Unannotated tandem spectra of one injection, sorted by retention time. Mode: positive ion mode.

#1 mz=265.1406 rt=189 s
```
98.974 = 7
161.062 = 10
185.062 = 5
187.106 = 5
198.148 = 3
202.108 = 8
206.085 = 6
206.985 = 8
216.076 = 6
218.067 = 8
222.098 = 6
235.105 = 6
246.968 = 4
256.097 = 2
265.142 = 100
```

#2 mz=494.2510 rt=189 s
```
137.057 = 6
153.053 = 6
173.081 = 9
181.047 = 6
195.125 = 6
202.108 = 7
217.111 = 8
253.103 = 6
261.127 = 14
305.155 = 23
332.134 = 6
350.192 = 6
371.076 = 6
383.106 = 6
386.223 = 6
391.198 = 14
393.204 = 7
462.529 = 6
473.149 = 6
491.236 = 24
491.743 = 9
494.254 = 100
```

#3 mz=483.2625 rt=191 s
```
89.058 = 26
109.030 = 23
156.108 = 22
157.100 = 30
166.064 = 21
190.115 = 22
233.067 = 23
238.973 = 23
261.130 = 26
297.239 = 21
305.155 = 100
319.118 = 25
349.182 = 37
359.872 = 24
384.110 = 26
400.108 = 28
428.852 = 21
429.882 = 31
463.219 = 27
464.873 = 43
477.493 = 22
481.256 = 38
```

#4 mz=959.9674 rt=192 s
```
237.954 = 27
241.073 = 18
287.121 = 16
367.177 = 20
373.208 = 18
374.112 = 25
428.034 = 22
428.138 = 30
431.014 = 17
436.072 = 25
458.038 = 17
491.290 = 17
513.765 = 17
540.176 = 16
684.231 = 22
687.278 = 19
713.695 = 23
741.907 = 17
868.736 = 16
921.073 = 18
942.976 = 23
958.000 = 100
```

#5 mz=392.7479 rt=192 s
```
89.060 = 100
118.082 = 15
133.086 = 50
140.046 = 13
160.129 = 14
163.113 = 13
166.085 = 16
177.116 = 47
181.056 = 13
188.102 = 20
193.089 = 29
210.118 = 16
221.140 = 20
233.164 = 14
297.136 = 17
333.171 = 31
356.059 = 14
366.880 = 17
371.117 = 14
376.245 = 14
384.733 = 13
391.196 = 17
```

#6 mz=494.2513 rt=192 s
```
89.057 = 18
113.060 = 23
153.055 = 29
166.052 = 16
167.107 = 21
195.120 = 17
200.113 = 20
202.110 = 16
239.149 = 34
249.110 = 19
290.109 = 20
304.074 = 22
305.158 = 16
349.193 = 35
357.974 = 17
361.176 = 18
421.181 = 18
423.153 = 16
435.213 = 21
479.240 = 27
491.228 = 16
494.255 = 100
```

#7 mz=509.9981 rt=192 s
```
89.056 = 18
95.013 = 21
109.027 = 18
181.054 = 29
271.099 = 23
301.204 = 20
305.160 = 27
322.876 = 22
335.181 = 19
350.185 = 20
352.183 = 20
377.980 = 19
380.997 = 26
386.468 = 23
405.211 = 18
422.097 = 18
457.220 = 19
479.260 = 18
492.173 = 19
498.482 = 40
507.502 = 100
508.153 = 24
```

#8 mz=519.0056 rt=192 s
```
133.084 = 12
239.153 = 20
283.172 = 14
305.023 = 11
306.146 = 11
331.198 = 14
371.243 = 11
379.244 = 15
439.974 = 13
451.949 = 13
456.149 = 12
459.139 = 11
487.471 = 12
490.030 = 12
498.319 = 11
498.498 = 33
507.504 = 59
508.005 = 36
516.262 = 92
516.765 = 100
517.178 = 13
517.260 = 33
```

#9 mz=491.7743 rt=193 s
```
89.061 = 66
109.027 = 100
133.087 = 68
171.092 = 68
177.992 = 54
207.106 = 62
219.069 = 63
221.156 = 66
239.155 = 86
256.996 = 53
261.126 = 62
279.083 = 57
302.188 = 57
324.972 = 62
327.202 = 87
350.686 = 62
364.070 = 58
367.156 = 56
415.372 = 66
472.156 = 60
475.092 = 62
484.074 = 72
```

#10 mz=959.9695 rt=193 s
```
195.107 = 39
357.056 = 26
359.709 = 26
360.045 = 23
416.757 = 30
422.235 = 25
503.047 = 29
508.133 = 42
555.027 = 26
598.258 = 25
602.278 = 22
621.892 = 29
622.359 = 24
643.553 = 25
644.007 = 35
671.630 = 26
703.728 = 25
729.598 = 24
763.541 = 33
883.025 = 42
957.436 = 35
957.983 = 100
```

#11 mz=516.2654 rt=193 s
```
109.024 = 11
144.077 = 13
161.105 = 11
173.059 = 13
177.109 = 11
178.063 = 10
182.073 = 14
195.133 = 15
218.099 = 11
253.046 = 19
261.137 = 19
285.125 = 12
392.254 = 12
409.076 = 11
448.827 = 12
481.255 = 13
498.495 = 21
507.500 = 36
511.857 = 13
513.255 = 27
513.759 = 14
516.267 = 100
```

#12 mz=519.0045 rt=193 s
```
178.091 = 16
233.078 = 14
259.115 = 17
261.135 = 22
285.170 = 15
299.109 = 14
314.064 = 19
331.112 = 14
350.694 = 17
480.483 = 14
490.206 = 16
490.244 = 14
498.672 = 16
498.990 = 28
499.142 = 20
507.501 = 100
507.989 = 27
508.503 = 20
516.260 = 71
516.513 = 22
516.769 = 79
517.159 = 14
```

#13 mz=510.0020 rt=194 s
```
165.091 = 30
181.048 = 91
191.080 = 27
229.919 = 25
246.152 = 24
297.025 = 30
309.172 = 31
329.154 = 31
351.197 = 30
360.890 = 24
379.132 = 24
386.474 = 28
407.113 = 24
419.117 = 33
451.500 = 36
482.981 = 24
498.490 = 61
498.987 = 53
500.013 = 26
507.266 = 30
507.491 = 62
507.996 = 100
```

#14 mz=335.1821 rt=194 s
```
127.044 = 14
135.079 = 21
139.146 = 15
150.060 = 17
160.971 = 24
174.029 = 19
191.067 = 24
233.974 = 21
245.138 = 13
273.134 = 14
277.173 = 21
287.123 = 9
293.173 = 15
298.024 = 22
306.137 = 11
306.678 = 12
306.715 = 7
317.310 = 13
319.208 = 17
333.189 = 16
333.220 = 21
335.186 = 100
```

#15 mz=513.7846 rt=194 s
```
109.029 = 34
133.085 = 35
173.073 = 35
213.075 = 32
217.107 = 42
233.082 = 45
236.105 = 52
238.006 = 39
246.104 = 35
261.129 = 45
303.043 = 33
305.162 = 65
306.159 = 46
312.151 = 35
349.188 = 100
351.063 = 36
361.700 = 34
396.126 = 44
405.212 = 34
495.281 = 32
497.754 = 37
506.084 = 44
```

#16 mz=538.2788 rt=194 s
```
83.052 = 54
181.049 = 59
184.104 = 60
233.043 = 82
244.128 = 51
257.894 = 57
262.137 = 65
302.159 = 51
345.171 = 74
352.107 = 53
357.120 = 56
358.110 = 55
359.176 = 69
368.061 = 54
375.937 = 67
393.204 = 76
487.073 = 57
493.231 = 68
501.231 = 58
535.258 = 100
536.585 = 72
538.278 = 92
```

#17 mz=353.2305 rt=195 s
```
111.041 = 5
145.105 = 4
165.092 = 5
173.005 = 5
209.117 = 5
215.021 = 4
238.112 = 4
251.051 = 6
263.095 = 8
273.057 = 5
275.055 = 7
280.975 = 4
308.928 = 6
319.182 = 5
324.224 = 4
331.214 = 7
341.887 = 4
344.082 = 8
351.179 = 8
351.211 = 12
351.243 = 17
353.232 = 100
```

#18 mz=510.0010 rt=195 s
```
83.063 = 43
181.079 = 47
214.112 = 40
215.158 = 41
225.057 = 46
233.073 = 70
234.131 = 41
265.108 = 44
289.128 = 47
298.971 = 52
321.954 = 40
342.931 = 52
351.140 = 42
357.138 = 40
403.257 = 50
433.492 = 42
479.142 = 40
486.034 = 51
498.489 = 100
498.548 = 47
498.656 = 45
507.497 = 83
```

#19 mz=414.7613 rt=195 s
```
89.059 = 34
90.063 = 13
101.059 = 13
133.088 = 58
168.103 = 14
174.989 = 14
177.112 = 58
191.143 = 14
222.159 = 16
223.162 = 19
225.992 = 12
233.078 = 100
234.084 = 17
237.112 = 14
261.073 = 12
265.163 = 20
283.177 = 32
291.141 = 13
353.208 = 21
368.105 = 14
369.092 = 16
413.201 = 16
```

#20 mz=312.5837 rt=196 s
```
127.152 = 6
128.010 = 6
179.004 = 15
181.049 = 100
182.050 = 7
183.054 = 11
215.021 = 25
219.019 = 6
237.023 = 5
249.046 = 6
255.028 = 5
263.112 = 6
267.057 = 7
273.036 = 6
276.901 = 6
283.020 = 10
283.051 = 7
285.068 = 17
295.053 = 36
296.053 = 6
301.076 = 41
302.083 = 5
```

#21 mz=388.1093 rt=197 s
```
107.051 = 12
155.066 = 8
171.996 = 8
181.048 = 56
198.048 = 10
211.046 = 9
215.023 = 11
233.081 = 13
247.124 = 8
248.941 = 10
255.012 = 12
265.008 = 10
267.056 = 13
280.072 = 9
285.064 = 30
287.078 = 13
296.071 = 19
305.074 = 8
310.935 = 11
313.062 = 11
347.103 = 8
388.108 = 100
```

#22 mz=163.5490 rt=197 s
```
84.960 = 15
100.995 = 25
104.919 = 13
105.033 = 100
106.037 = 22
145.015 = 12
152.045 = 45
```

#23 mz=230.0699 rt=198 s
```
105.035 = 100
105.070 = 27
150.061 = 18
157.017 = 26
160.992 = 18
180.944 = 18
181.043 = 30
197.014 = 14
215.021 = 24
225.064 = 24
230.071 = 57
```

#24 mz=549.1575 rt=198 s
```
129.059 = 6
149.063 = 4
211.033 = 5
226.123 = 4
233.079 = 23
283.033 = 4
305.158 = 6
337.101 = 10
337.206 = 4
338.112 = 6
339.179 = 6
353.252 = 4
361.183 = 6
369.076 = 4
445.725 = 7
464.279 = 5
524.881 = 5
527.000 = 5
537.281 = 5
547.145 = 4
547.316 = 6
549.156 = 100
```

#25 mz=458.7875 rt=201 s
```
89.059 = 82
117.089 = 17
127.112 = 16
133.088 = 100
156.068 = 22
162.069 = 18
175.097 = 21
177.118 = 27
178.115 = 23
188.102 = 22
199.121 = 17
221.144 = 26
239.096 = 16
283.175 = 21
285.176 = 16
308.020 = 17
317.946 = 18
420.492 = 17
450.276 = 16
450.788 = 36
457.093 = 20
457.253 = 36
```

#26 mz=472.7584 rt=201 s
```
89.062 = 22
133.089 = 14
188.106 = 14
219.085 = 9
261.131 = 14
267.155 = 10
269.057 = 8
273.851 = 9
276.161 = 10
301.098 = 10
315.091 = 9
414.193 = 8
435.222 = 9
439.215 = 9
442.866 = 9
461.770 = 9
462.273 = 12
468.484 = 9
469.744 = 13
470.245 = 9
471.201 = 8
472.754 = 100
```

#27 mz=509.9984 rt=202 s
```
123.044 = 39
124.041 = 37
137.065 = 31
147.042 = 32
176.048 = 42
179.112 = 29
185.947 = 29
202.106 = 44
204.047 = 31
208.071 = 30
249.194 = 29
265.145 = 31
283.969 = 44
320.930 = 37
409.220 = 43
421.858 = 31
433.931 = 52
444.108 = 32
451.520 = 40
498.492 = 100
507.483 = 48
507.539 = 32
```

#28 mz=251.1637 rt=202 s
```
83.080 = 7
101.059 = 44
102.875 = 12
111.117 = 40
135.012 = 31
146.062 = 39
177.846 = 13
181.120 = 25
202.102 = 15
203.106 = 5
204.102 = 33
209.063 = 34
216.943 = 33
227.963 = 35
229.987 = 25
231.083 = 17
231.933 = 33
234.952 = 100
236.953 = 40
240.926 = 50
251.165 = 69
```

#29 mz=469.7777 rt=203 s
```
89.061 = 99
140.066 = 29
177.115 = 72
203.092 = 30
207.075 = 27
207.098 = 28
221.144 = 27
239.139 = 43
260.047 = 26
277.075 = 26
288.154 = 27
298.166 = 30
307.225 = 28
345.121 = 27
366.102 = 44
426.835 = 35
441.265 = 29
448.251 = 32
455.176 = 27
461.278 = 34
462.767 = 33
467.265 = 100
```

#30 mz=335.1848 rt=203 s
```
107.049 = 53
107.068 = 40
151.093 = 44
152.061 = 41
166.085 = 61
173.084 = 53
182.992 = 46
196.086 = 100
223.161 = 44
233.071 = 90
251.084 = 52
253.087 = 38
267.086 = 45
271.136 = 50
274.110 = 40
284.188 = 49
299.174 = 40
310.144 = 64
313.927 = 68
318.904 = 44
332.868 = 53
333.064 = 62
```

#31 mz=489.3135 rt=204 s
```
102.068 = 29
117.095 = 30
133.085 = 100
139.080 = 27
177.111 = 51
191.055 = 43
201.114 = 28
207.051 = 34
221.142 = 35
229.103 = 26
232.134 = 31
279.169 = 26
290.036 = 30
339.210 = 25
384.705 = 29
416.867 = 40
463.254 = 26
469.743 = 27
472.297 = 47
481.922 = 37
483.268 = 34
483.306 = 33
```

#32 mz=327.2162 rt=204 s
```
125.086 = 66
131.080 = 82
143.107 = 100
163.091 = 66
195.115 = 82
196.083 = 71
215.142 = 66
217.041 = 95
267.140 = 80
271.083 = 61
271.175 = 43
280.093 = 39
281.079 = 55
302.096 = 68
308.936 = 71
309.174 = 75
310.074 = 45
318.118 = 77
321.115 = 71
325.153 = 45
325.200 = 89
325.273 = 43
```

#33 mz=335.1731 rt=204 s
```
126.102 = 10
137.062 = 6
143.003 = 5
187.123 = 4
230.138 = 7
234.074 = 6
251.082 = 6
262.162 = 7
284.064 = 4
293.180 = 7
299.190 = 9
300.139 = 7
300.911 = 7
307.155 = 6
314.947 = 6
315.157 = 10
318.155 = 7
319.147 = 6
333.064 = 100
333.111 = 7
333.169 = 6
335.175 = 49
```

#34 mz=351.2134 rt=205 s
```
113.132 = 3
151.096 = 3
196.085 = 4
203.007 = 3
216.178 = 4
219.099 = 2
231.098 = 3
233.070 = 3
249.126 = 2
251.082 = 4
255.117 = 2
269.100 = 3
277.102 = 3
291.163 = 3
303.107 = 2
327.196 = 2
330.144 = 2
332.217 = 5
333.066 = 3
333.203 = 4
349.188 = 7
351.215 = 100
```

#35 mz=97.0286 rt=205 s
```
79.004 = 100
```

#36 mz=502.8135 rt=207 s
```
89.061 = 53
117.085 = 10
133.086 = 100
177.113 = 78
185.082 = 9
188.109 = 21
195.125 = 9
203.123 = 9
210.111 = 10
221.141 = 27
230.128 = 10
245.061 = 11
265.168 = 12
277.019 = 10
283.175 = 15
341.199 = 10
351.000 = 13
365.139 = 10
387.101 = 10
393.222 = 12
494.756 = 10
501.274 = 14
```

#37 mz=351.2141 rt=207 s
```
101.059 = 3
123.115 = 5
156.015 = 5
190.789 = 3
205.086 = 4
233.070 = 13
251.162 = 3
262.124 = 4
277.097 = 3
278.101 = 3
284.140 = 3
306.095 = 4
313.202 = 4
322.891 = 4
331.215 = 5
332.213 = 3
333.165 = 3
333.201 = 9
349.100 = 3
349.147 = 5
349.197 = 14
351.217 = 100
```

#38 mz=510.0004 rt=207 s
```
89.060 = 73
89.091 = 25
131.070 = 24
133.083 = 49
136.071 = 34
165.057 = 28
167.045 = 24
179.080 = 24
181.049 = 32
196.081 = 29
211.059 = 24
217.058 = 33
253.976 = 31
255.086 = 24
344.876 = 27
365.901 = 29
406.480 = 27
439.251 = 34
442.075 = 24
498.501 = 69
507.251 = 27
507.505 = 100
```

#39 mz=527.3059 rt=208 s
```
89.061 = 43
90.063 = 6
117.090 = 6
124.076 = 4
133.086 = 100
134.089 = 12
144.078 = 5
166.087 = 7
177.112 = 62
178.114 = 4
188.100 = 17
197.098 = 4
199.130 = 4
221.138 = 15
222.134 = 5
237.141 = 4
254.143 = 10
276.157 = 4
283.177 = 11
327.206 = 7
398.251 = 6
524.826 = 4
```

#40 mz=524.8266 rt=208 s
```
89.060 = 63
102.072 = 7
107.072 = 6
117.094 = 8
131.069 = 22
133.086 = 94
134.090 = 7
175.095 = 11
177.112 = 100
178.116 = 10
199.121 = 18
221.139 = 21
239.148 = 13
243.119 = 6
243.155 = 9
265.156 = 7
283.181 = 10
371.229 = 7
399.927 = 6
516.318 = 8
516.817 = 9
523.270 = 16
```

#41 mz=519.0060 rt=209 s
```
89.061 = 30
117.090 = 11
131.070 = 9
133.086 = 100
134.088 = 12
168.113 = 7
175.093 = 17
177.114 = 43
178.116 = 10
199.125 = 16
221.138 = 14
222.144 = 9
239.150 = 7
283.176 = 14
284.177 = 8
327.200 = 9
353.227 = 8
359.152 = 11
415.256 = 7
498.500 = 7
507.495 = 22
507.995 = 12
```

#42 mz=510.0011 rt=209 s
```
151.038 = 8
167.067 = 10
194.077 = 9
220.102 = 17
225.111 = 13
248.921 = 10
270.095 = 8
305.152 = 10
312.261 = 8
365.126 = 10
431.920 = 9
434.804 = 12
447.237 = 10
467.246 = 8
480.513 = 11
498.494 = 43
499.003 = 12
506.693 = 10
507.296 = 12
507.496 = 100
508.018 = 13
508.270 = 12
```

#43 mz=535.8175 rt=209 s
```
89.057 = 35
107.067 = 13
117.091 = 10
133.087 = 100
155.094 = 7
157.085 = 13
177.112 = 55
189.044 = 8
221.140 = 19
232.136 = 7
239.156 = 8
265.161 = 9
276.162 = 12
283.170 = 8
305.160 = 9
320.181 = 9
327.197 = 8
481.253 = 14
525.305 = 11
527.308 = 47
527.804 = 21
533.325 = 10
```

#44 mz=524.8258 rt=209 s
```
87.040 = 11
89.057 = 22
117.092 = 18
133.086 = 100
161.055 = 11
166.092 = 11
167.069 = 14
177.112 = 48
181.051 = 92
188.101 = 29
221.139 = 38
248.098 = 13
254.141 = 12
283.173 = 15
284.142 = 11
298.170 = 15
327.199 = 26
477.138 = 11
494.792 = 12
498.982 = 17
507.489 = 12
523.263 = 15
```

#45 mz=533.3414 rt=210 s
```
89.060 = 69
124.082 = 26
133.083 = 100
175.091 = 28
177.111 = 67
179.077 = 22
195.058 = 22
200.985 = 27
202.084 = 26
234.082 = 23
239.159 = 31
241.154 = 25
254.148 = 28
372.774 = 30
401.315 = 21
490.148 = 26
513.270 = 31
516.806 = 24
519.510 = 24
524.838 = 23
527.303 = 61
528.552 = 24
```

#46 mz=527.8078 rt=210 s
```
87.047 = 19
89.059 = 36
90.060 = 19
133.086 = 100
139.040 = 20
166.092 = 28
167.067 = 21
177.118 = 21
210.122 = 21
232.133 = 31
240.113 = 24
261.131 = 25
275.162 = 26
283.177 = 36
301.125 = 20
341.894 = 21
379.983 = 24
449.082 = 20
498.503 = 38
507.333 = 22
508.014 = 21
519.500 = 21
```

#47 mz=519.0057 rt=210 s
```
89.058 = 21
95.010 = 24
133.082 = 38
172.016 = 18
175.103 = 15
209.924 = 18
225.159 = 15
244.097 = 19
256.968 = 14
280.159 = 20
281.086 = 16
328.156 = 16
340.918 = 15
386.474 = 21
411.040 = 16
456.654 = 14
498.495 = 100
498.995 = 24
499.109 = 15
507.491 = 83
508.001 = 25
516.195 = 14
```

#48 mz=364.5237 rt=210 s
```
89.059 = 88
125.056 = 25
132.975 = 25
133.086 = 100
147.081 = 40
177.114 = 85
182.054 = 30
191.108 = 32
205.084 = 22
221.007 = 22
237.134 = 23
239.150 = 30
267.099 = 28
277.098 = 31
283.174 = 23
291.159 = 43
303.155 = 22
309.187 = 28
311.197 = 33
354.925 = 27
362.234 = 39
362.286 = 26
```

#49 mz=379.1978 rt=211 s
```
117.094 = 22
133.086 = 59
155.065 = 16
163.096 = 17
181.052 = 24
189.042 = 27
210.862 = 16
219.111 = 21
229.121 = 17
233.068 = 16
240.108 = 41
247.090 = 22
262.248 = 16
278.150 = 19
321.142 = 19
325.198 = 17
327.105 = 25
357.107 = 19
357.745 = 17
370.140 = 18
377.101 = 16
379.199 = 100
```

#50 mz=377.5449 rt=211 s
```
134.090 = 55
161.062 = 57
174.071 = 45
175.082 = 100
177.110 = 43
190.105 = 89
202.106 = 51
203.076 = 54
204.765 = 53
233.070 = 69
233.787 = 59
240.934 = 61
262.124 = 61
274.997 = 40
277.098 = 73
283.171 = 60
285.097 = 67
321.115 = 52
353.146 = 41
356.898 = 49
365.099 = 70
373.888 = 43
```

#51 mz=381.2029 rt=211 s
```
83.011 = 15
123.041 = 17
133.088 = 38
155.101 = 16
160.123 = 12
169.069 = 14
183.093 = 13
189.042 = 15
193.062 = 15
195.104 = 20
204.054 = 12
220.016 = 13
251.079 = 21
261.142 = 16
283.177 = 15
288.060 = 13
309.189 = 13
317.105 = 13
327.202 = 15
363.254 = 12
379.199 = 100
379.315 = 14
```

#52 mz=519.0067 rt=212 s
```
160.028 = 22
250.916 = 15
260.125 = 17
286.065 = 14
301.076 = 15
321.935 = 24
324.998 = 17
332.111 = 19
349.096 = 18
386.464 = 16
413.052 = 18
413.886 = 20
451.493 = 23
460.739 = 18
492.270 = 15
498.503 = 18
498.988 = 23
507.494 = 100
513.714 = 17
516.493 = 19
517.172 = 15
519.004 = 27
```

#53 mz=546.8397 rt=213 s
```
89.059 = 100
133.087 = 26
153.091 = 32
290.047 = 29
295.020 = 32
298.165 = 32
305.083 = 26
353.363 = 26
357.113 = 34
367.114 = 25
403.682 = 30
406.855 = 35
411.184 = 27
417.089 = 36
419.902 = 26
427.286 = 31
446.210 = 29
456.762 = 25
471.188 = 26
488.399 = 30
523.499 = 30
526.986 = 31
```

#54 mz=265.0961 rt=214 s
```
91.039 = 4
135.117 = 5
165.057 = 4
167.074 = 5
181.056 = 3
205.122 = 3
230.079 = 3
234.103 = 4
247.088 = 13
247.139 = 7
247.242 = 2
248.084 = 4
261.112 = 3
265.096 = 100
```

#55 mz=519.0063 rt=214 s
```
89.057 = 17
135.051 = 19
171.124 = 15
199.115 = 16
212.056 = 21
241.157 = 15
263.988 = 17
276.232 = 15
340.928 = 17
351.201 = 15
360.787 = 20
404.494 = 17
410.905 = 15
430.085 = 17
451.509 = 26
460.165 = 19
498.490 = 45
498.987 = 24
507.497 = 100
508.005 = 28
516.273 = 23
517.015 = 19
```

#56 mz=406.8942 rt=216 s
```
89.060 = 56
102.067 = 7
131.071 = 10
133.086 = 95
146.092 = 7
177.113 = 100
199.127 = 16
203.127 = 11
221.138 = 16
222.145 = 8
233.074 = 8
239.161 = 8
271.128 = 6
283.172 = 9
319.181 = 7
327.191 = 8
352.265 = 7
370.880 = 8
371.228 = 9
401.221 = 16
405.188 = 7
405.235 = 11
```

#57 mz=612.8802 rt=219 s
```
87.045 = 17
89.066 = 24
133.087 = 81
133.141 = 19
189.052 = 18
191.068 = 17
193.092 = 21
318.205 = 18
354.012 = 18
402.102 = 20
429.071 = 17
441.271 = 19
452.461 = 19
500.433 = 23
507.202 = 17
534.250 = 22
569.880 = 18
572.135 = 20
596.155 = 17
611.239 = 23
611.322 = 63
611.366 = 100
```

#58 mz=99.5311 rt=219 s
```
95.867 = 100
97.007 = 68
```

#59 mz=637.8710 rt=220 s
```
81.035 = 17
89.060 = 74
133.086 = 41
167.076 = 23
177.110 = 100
178.115 = 19
194.101 = 17
199.093 = 17
208.137 = 22
221.140 = 20
237.093 = 18
249.139 = 17
254.138 = 18
281.051 = 24
353.218 = 32
371.229 = 24
553.096 = 20
567.301 = 17
578.478 = 19
615.338 = 17
635.382 = 20
637.862 = 23
```

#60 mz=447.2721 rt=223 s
```
89.059 = 53
90.062 = 8
113.058 = 11
133.088 = 94
137.061 = 9
142.090 = 8
177.112 = 100
178.117 = 12
191.102 = 8
199.124 = 17
207.048 = 8
211.133 = 8
221.152 = 8
239.146 = 15
265.168 = 12
283.175 = 15
327.203 = 21
333.181 = 13
365.690 = 12
371.140 = 8
408.848 = 9
445.279 = 8
```

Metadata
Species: Homo sapiens
Instrument: maXis
Material: facial skin swab
Extract: ethanol-water 1:1
Clinical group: healthy
Method: C18 reverse phase, ESI positive, maXis
Data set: Shiseido skin samples
Accession: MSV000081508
